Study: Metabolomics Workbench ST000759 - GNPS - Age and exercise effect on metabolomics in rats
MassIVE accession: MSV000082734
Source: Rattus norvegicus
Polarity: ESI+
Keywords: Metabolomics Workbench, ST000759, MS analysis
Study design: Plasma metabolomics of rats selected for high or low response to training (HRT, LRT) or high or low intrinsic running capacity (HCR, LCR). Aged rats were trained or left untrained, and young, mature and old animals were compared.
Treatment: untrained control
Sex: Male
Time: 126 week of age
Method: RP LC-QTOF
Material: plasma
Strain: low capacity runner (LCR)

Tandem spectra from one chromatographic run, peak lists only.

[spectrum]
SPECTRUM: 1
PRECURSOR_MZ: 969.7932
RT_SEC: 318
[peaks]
117.0903/2
175.1330/5
233.1741/4
291.2161/4
349.2526/2
657.4753/77
952.7663/20
969.7909/100

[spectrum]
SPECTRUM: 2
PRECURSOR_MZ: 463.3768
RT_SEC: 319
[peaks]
167.0679/4
177.0900/10
326.0340/5
342.0197/9
403.3630/11
417.3761/7
427.3617/4
428.3557/9
430.3810/4
445.3639/28
445.3851/9
446.1276/7
446.3840/10
463.3832/100

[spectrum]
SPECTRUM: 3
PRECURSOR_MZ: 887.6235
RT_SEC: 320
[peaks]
88.1127/5
339.2901/3
341.2984/2
361.2660/3
626.5240/6
627.4933/2
627.5298/21
800.5490/2
802.5043/4
829.5529/5
829.5867/2
869.5625/4
870.5569/2
887.6176/100

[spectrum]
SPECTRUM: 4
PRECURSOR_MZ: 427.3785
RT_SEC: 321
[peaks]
69.0697/3
88.1117/46
111.1165/3
139.1088/16
165.0875/13
185.1166/100
203.1286/28
245.1477/6
297.2427/11
315.2519/21
323.0332/9
367.3702/4
410.3738/13
410.4067/4

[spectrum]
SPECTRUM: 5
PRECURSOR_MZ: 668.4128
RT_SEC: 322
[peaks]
159.0806/10
175.0150/5
215.1409/9
231.0764/4
253.1217/8
483.2060/4
539.2572/19
595.3124/43
622.3575/4
623.3160/3
623.3620/8
651.3781/100
651.4116/9
668.4113/30

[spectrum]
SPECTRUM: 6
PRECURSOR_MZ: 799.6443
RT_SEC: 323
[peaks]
149.0206/25
167.0318/10
184.0716/29
219.1735/15
261.1483/7
279.1559/9
391.2846/97
392.2858/100
515.3503/34
599.4896/13
599.5046/10
740.4864/14
782.5276/11
782.6078/21

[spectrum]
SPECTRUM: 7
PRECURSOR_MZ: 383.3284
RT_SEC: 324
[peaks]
81.0721/2
83.0873/3
88.1129/2
331.3373/4
349.3472/14
366.3719/100
383.3293/61

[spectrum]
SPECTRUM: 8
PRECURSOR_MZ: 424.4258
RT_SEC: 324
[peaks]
59.0622/54
89.0585/14
133.0846/27
177.1110/7
239.1487/100
325.2904/10
325.3264/6
355.2403/4
355.2610/6
364.2577/36
382.1902/6
407.2833/9
407.3347/41
424.4307/50

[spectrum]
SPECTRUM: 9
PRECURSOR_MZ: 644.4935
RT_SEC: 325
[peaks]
89.0592/2
131.0660/1
133.0862/2
177.1115/2
265.1586/2
371.2375/1
399.2889/4
459.2772/15
481.4176/1
627.4622/2
627.4740/1
627.5093/1
642.2483/1
644.4899/100

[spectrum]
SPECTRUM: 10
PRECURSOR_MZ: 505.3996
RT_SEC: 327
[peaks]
59.0631/54
100.1131/1
115.0835/1
115.0927/2
392.2850/4
470.3724/7
487.3818/2
505.4020/100

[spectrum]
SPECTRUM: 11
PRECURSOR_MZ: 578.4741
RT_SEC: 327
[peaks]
100.1134/18
132.1386/9
307.3008/6
391.3595/5
419.3519/12
433.3680/40
461.3635/4
479.3557/4
479.3840/15
525.4694/12
543.4673/15
561.3791/4
563.4476/7
578.4731/100

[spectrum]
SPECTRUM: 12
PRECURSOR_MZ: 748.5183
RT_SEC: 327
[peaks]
133.0852/3
177.1117/2
184.0729/3
309.2784/45
310.2821/17
311.2836/2
503.3955/2
690.5795/3
713.3979/2
742.5102/3
742.8420/10
743.1744/4
745.8265/2
748.5230/100

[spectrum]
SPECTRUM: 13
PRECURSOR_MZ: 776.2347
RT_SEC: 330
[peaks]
223.0633/6
266.9958/6
281.0498/17
297.0800/6
341.0172/14
355.0681/41
371.0985/43
429.0872/19
445.1176/20
503.1045/13
593.4509/6
717.4386/6
741.1912/14
776.2302/100

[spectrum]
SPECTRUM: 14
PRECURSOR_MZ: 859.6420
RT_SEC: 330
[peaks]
283.0186/4
301.1397/3
413.2661/100
469.3305/34
469.3799/3
625.5062/2
777.5101/4
777.5456/3
801.5087/3
859.6439/29

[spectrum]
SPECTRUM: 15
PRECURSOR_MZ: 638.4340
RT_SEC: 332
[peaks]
88.1121/3
223.0503/3
279.1158/2
335.1726/4
453.1271/6
509.1861/20
565.2454/18
621.3075/100
638.4357/19

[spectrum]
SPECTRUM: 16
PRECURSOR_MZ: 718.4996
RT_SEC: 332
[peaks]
184.0724/17
185.0776/4
247.2406/3
287.1514/3
309.2789/52
371.2246/3
388.2597/3
520.3281/4
594.4459/4
608.4819/4
712.8130/9
712.8293/8
713.1552/9
718.4990/100

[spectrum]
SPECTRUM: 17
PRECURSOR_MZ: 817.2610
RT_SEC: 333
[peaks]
179.1060/55
184.0744/17
219.1751/100
220.1732/9
470.2329/21
490.2915/14
582.3638/22
632.3289/12
650.4131/14
688.3666/12
688.3983/24
726.4479/12
730.5343/56
800.5099/69

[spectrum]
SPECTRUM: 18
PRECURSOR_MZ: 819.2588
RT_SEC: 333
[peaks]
59.0625/7
179.1067/8
180.1132/6
219.1718/23
220.1780/11
309.2864/12
310.2875/10
429.2421/92
570.4681/10
760.4342/27
776.5300/20
777.5204/16
789.0215/24
819.2566/100

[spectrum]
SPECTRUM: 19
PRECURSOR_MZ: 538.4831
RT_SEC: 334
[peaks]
88.1136/36
165.0895/2
184.0651/4
279.1867/2
293.2120/2
391.3179/7
409.3305/15
413.2538/9
451.3794/26
520.4664/4
521.4006/8
521.4506/2
521.4716/2
538.4819/100

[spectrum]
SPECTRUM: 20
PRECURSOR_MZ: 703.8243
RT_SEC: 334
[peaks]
89.0596/3
124.9992/4
133.0839/4
184.0733/100
309.2790/79
310.2915/4
419.2339/4
463.2466/5
685.5515/7
685.5868/2
698.1437/21
698.4802/4
701.3569/3
703.8209/77

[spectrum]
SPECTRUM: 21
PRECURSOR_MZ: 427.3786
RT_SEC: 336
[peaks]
57.0721/5
71.0841/2
88.1149/6
113.1307/5
121.1002/12
139.1114/29
165.0889/6
185.1158/86
203.1074/6
203.1265/5
297.2458/15
315.2584/31
326.1793/8
427.3750/100

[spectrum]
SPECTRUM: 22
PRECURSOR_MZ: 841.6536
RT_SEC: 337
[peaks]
184.0724/11
581.5431/3
754.5351/100
756.5610/3
783.5640/5
841.6473/6

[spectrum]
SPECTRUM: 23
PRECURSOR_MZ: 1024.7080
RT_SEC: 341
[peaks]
133.0838/1
309.2787/12
310.2767/1
627.5425/3
652.5170/1
806.5031/1
806.5477/1
876.5602/2
920.4359/1
964.4689/1
1016.1939/10
1017.6368/1
1021.4588/1
1024.7050/100

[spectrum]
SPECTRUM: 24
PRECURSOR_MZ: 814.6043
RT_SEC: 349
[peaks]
184.0726/13
631.4685/6
755.4624/8
756.5535/100
814.6022/19

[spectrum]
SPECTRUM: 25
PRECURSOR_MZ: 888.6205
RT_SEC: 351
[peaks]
184.0728/9
342.3099/2
627.5347/7
628.5353/42
803.5378/2
830.5703/100

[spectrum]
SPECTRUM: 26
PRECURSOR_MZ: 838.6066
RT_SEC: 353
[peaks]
184.0723/11
780.5529/100
838.6037/26

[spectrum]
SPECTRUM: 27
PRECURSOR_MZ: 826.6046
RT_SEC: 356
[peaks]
184.0735/17
768.5520/100
808.5868/2
826.5944/86

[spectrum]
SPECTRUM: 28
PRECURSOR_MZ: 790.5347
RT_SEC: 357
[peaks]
184.0725/4
369.3512/2
404.3885/1
585.4888/1
607.4680/10
649.5301/1
731.4619/11
732.5563/1
790.5465/100

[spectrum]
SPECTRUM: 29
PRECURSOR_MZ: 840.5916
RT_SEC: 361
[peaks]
184.0727/13
657.4868/2
755.5386/1
781.4738/3
782.5678/54
828.5508/1
840.5878/100

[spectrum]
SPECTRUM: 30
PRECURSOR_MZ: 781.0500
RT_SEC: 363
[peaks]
124.9998/4
184.0725/100
309.2752/4
310.2850/4
597.4827/6
645.4900/4
646.4920/5
695.4568/4
721.4771/4
732.5509/35
733.5518/21
754.5311/28
755.5384/21
781.0511/74
